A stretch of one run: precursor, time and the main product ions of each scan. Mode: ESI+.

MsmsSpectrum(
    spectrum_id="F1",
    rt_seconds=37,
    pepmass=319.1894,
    mass_to_charge=np.array([104.1074, 142.9387]),
    abundance=np.array([100, 11])
)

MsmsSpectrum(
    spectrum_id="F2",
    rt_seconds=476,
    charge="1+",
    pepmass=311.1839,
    mass_to_charge=np.array([81.0705, 85.0654, 93.0704, 95.0860, 97.0653, 99.0445, 107.0858, 109.0651, 109.1015, 111.0808, 113.0600, 115.0757, 119.0858, 121.1014, 123.0806, 133.1012, 135.0805, 137.0961, 145.1011, 149.0961, 173.0961, 311.1828]),
    abundance=np.array([8, 8, 12, 14, 19, 9, 14, 11, 15, 11, 10, 9, 10, 11, 21, 10, 8, 8, 8, 8, 10, 100])
)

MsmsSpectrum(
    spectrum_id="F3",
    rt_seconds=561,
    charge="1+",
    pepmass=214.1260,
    mass_to_charge=np.array([102.0012, 214.1259]),
    abundance=np.array([100, 49])
)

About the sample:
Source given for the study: environmental samples
Instrument: Q Exactive
Run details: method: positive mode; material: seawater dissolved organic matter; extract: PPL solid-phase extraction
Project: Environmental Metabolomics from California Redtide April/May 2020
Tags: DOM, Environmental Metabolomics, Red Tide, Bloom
